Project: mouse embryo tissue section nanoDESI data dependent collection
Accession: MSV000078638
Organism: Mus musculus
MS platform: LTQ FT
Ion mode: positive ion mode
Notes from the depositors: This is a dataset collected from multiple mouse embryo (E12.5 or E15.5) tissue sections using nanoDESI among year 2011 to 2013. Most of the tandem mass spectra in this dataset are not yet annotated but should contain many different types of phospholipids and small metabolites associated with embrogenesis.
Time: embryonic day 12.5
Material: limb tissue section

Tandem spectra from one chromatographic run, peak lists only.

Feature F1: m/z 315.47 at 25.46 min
medium (8–33 %) at m/z 255.115, 271.123, 296.297, 298.256.
large (> 33 %) at m/z 134.935, 203.118, 246.979, 269.004, 283.133, 297.132.

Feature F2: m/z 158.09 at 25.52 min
small (≤ 8 %) at m/z 130.159.
medium (8–33 %) at m/z 111.120, 115.052, 126.092, 128.967, 140.062.
large (> 33 %) at m/z 90.930, 125.059, 139.114, 141.062.

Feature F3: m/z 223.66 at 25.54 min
medium (8–33 %) at m/z 163.138, 164.931, 192.125, 206.995.
large (> 33 %) at m/z 155.087, 177.120, 179.149, 191.058, 205.136, 206.160.

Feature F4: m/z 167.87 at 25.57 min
medium (8–33 %) at m/z 69.077, 136.032, 151.107.
large (> 33 %) at m/z 109.104, 121.110, 123.094, 135.027, 139.156, 149.023, 150.144.

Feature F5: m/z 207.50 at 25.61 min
medium (8–33 %) at m/z 131.136, 147.101, 148.989, 176.136, 179.020, 190.127, 191.152.
large (> 33 %) at m/z 163.089, 175.018, 189.047.

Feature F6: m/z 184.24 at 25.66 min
medium (8–33 %) at m/z 139.054, 142.105, 151.087, 153.147, 157.193.
large (> 33 %) at m/z 86.096, 125.069, 165.008, 166.117, 167.023.

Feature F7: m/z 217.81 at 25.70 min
large (> 33 %) at m/z 80.920, 157.128, 171.018, 173.126, 175.141, 185.056, 189.130, 199.071, 200.175, 200.924.

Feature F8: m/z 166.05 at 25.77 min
small (≤ 8 %) at m/z 75.054, 80.929, 93.006, 137.128.
medium (8–33 %) at m/z 121.077, 123.105, 148.030, 148.987.
large (> 33 %) at m/z 120.024, 146.942.

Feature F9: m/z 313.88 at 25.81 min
medium (8–33 %) at m/z 255.133, 268.297, 271.171, 277.062, 296.101.
large (> 33 %) at m/z 227.131, 267.010, 269.038, 281.189, 295.065.

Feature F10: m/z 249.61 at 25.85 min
medium (8–33 %) at m/z 135.079, 136.162, 180.963, 189.008, 216.994.
large (> 33 %) at m/z 191.084, 202.960, 205.134, 231.057, 232.131.

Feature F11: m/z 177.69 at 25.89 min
small (≤ 8 %) at m/z 105.021, 107.141, 135.099, 160.081.
medium (8–33 %) at m/z 120.994, 131.036, 133.026, 150.090, 159.027.
large (> 33 %) at m/z 148.959.

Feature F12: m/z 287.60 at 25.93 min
medium (8–33 %) at m/z 111.060, 197.092, 270.224.
large (> 33 %) at m/z 142.935, 175.073, 219.024, 241.191, 255.052, 268.336, 269.197.

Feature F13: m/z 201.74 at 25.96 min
medium (8–33 %) at m/z 62.989, 107.982, 123.070, 155.100, 157.072, 159.128, 164.916, 184.119.
large (> 33 %) at m/z 169.033, 183.078.

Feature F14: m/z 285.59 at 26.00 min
medium (8–33 %) at m/z 165.154, 181.086, 199.081, 225.103, 253.102.
large (> 33 %) at m/z 217.039, 239.107, 240.225, 241.051, 267.037.

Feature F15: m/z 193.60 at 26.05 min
small (≤ 8 %) at m/z 91.039, 162.071, 177.059.
medium (8–33 %) at m/z 105.090, 133.082, 148.877, 161.162, 175.963.
large (> 33 %) at m/z 134.950, 175.063.

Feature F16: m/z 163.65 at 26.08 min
small (≤ 8 %) at m/z 63.037, 119.054, 120.036, 134.981, 146.048.
medium (8–33 %) at m/z 89.114, 105.074, 107.104.
large (> 33 %) at m/z 121.044, 145.032.

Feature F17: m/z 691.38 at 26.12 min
medium (8–33 %) at m/z 351.301, 463.462, 572.616, 611.554, 630.505, 632.613, 659.641, 672.769, 673.609.
large (> 33 %) at m/z 571.452.

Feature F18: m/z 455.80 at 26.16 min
medium (8–33 %) at m/z 315.081, 329.233, 387.216, 409.088, 419.028, 424.348, 437.224, 438.138, 440.297.
large (> 33 %) at m/z 423.268.

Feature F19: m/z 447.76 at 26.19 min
medium (8–33 %) at m/z 387.259.
large (> 33 %) at m/z 149.161, 305.200, 324.215, 337.339, 389.260, 401.012, 411.134, 415.275, 429.118.

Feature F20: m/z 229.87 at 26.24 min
small (≤ 8 %) at m/z 138.984, 184.986.
medium (8–33 %) at m/z 111.059, 126.959, 183.056, 183.783, 197.151, 211.132, 212.225.
large (> 33 %) at m/z 125.025.

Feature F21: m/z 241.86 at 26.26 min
medium (8–33 %) at m/z 153.075, 154.988, 194.993, 210.256, 224.155, 224.998.
large (> 33 %) at m/z 181.002, 197.117, 209.075, 223.084.

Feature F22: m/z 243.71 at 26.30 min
small (≤ 8 %) at m/z 127.093, 171.102, 181.039.
medium (8–33 %) at m/z 128.025, 174.966, 197.048, 198.977, 224.992, 226.086.
large (> 33 %) at m/z 145.037.

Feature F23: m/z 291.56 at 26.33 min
medium (8–33 %) at m/z 233.232, 263.153.
large (> 33 %) at m/z 122.054, 217.044, 228.235, 243.303, 245.152, 254.832, 259.102, 273.195.

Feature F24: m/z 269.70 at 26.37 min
medium (8–33 %) at m/z 183.160, 201.059, 223.024, 233.134, 252.036.
large (> 33 %) at m/z 181.030, 209.166, 225.058, 237.130, 251.108.

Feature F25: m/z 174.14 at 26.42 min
medium (8–33 %) at m/z 60.050, 84.925, 113.057, 130.071.
large (> 33 %) at m/z 116.093, 128.968, 131.102, 147.056, 157.172, 158.040.

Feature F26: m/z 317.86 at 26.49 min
medium (8–33 %) at m/z 254.883, 257.081, 273.096, 285.064, 299.038, 300.247, 309.307.
large (> 33 %) at m/z 167.040, 256.301, 271.001.

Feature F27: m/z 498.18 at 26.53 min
medium (8–33 %) at m/z 353.363, 382.332, 466.460.
large (> 33 %) at m/z 355.356, 381.335, 439.372, 451.080, 465.489, 479.372, 480.399.

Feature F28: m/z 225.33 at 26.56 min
medium (8–33 %) at m/z 125.141, 182.131.
large (> 33 %) at m/z 165.024, 179.100, 180.022, 181.124, 193.039, 194.048, 207.148, 208.065.

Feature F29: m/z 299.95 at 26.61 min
medium (8–33 %) at m/z 181.064, 231.056, 253.187, 283.180.
large (> 33 %) at m/z 211.197, 225.107, 255.164, 271.116, 281.079, 282.325.

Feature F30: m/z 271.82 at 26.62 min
medium (8–33 %) at m/z 111.043, 211.181, 213.063, 227.108, 239.038.
large (> 33 %) at m/z 135.062, 180.960, 203.082, 225.025, 253.101.
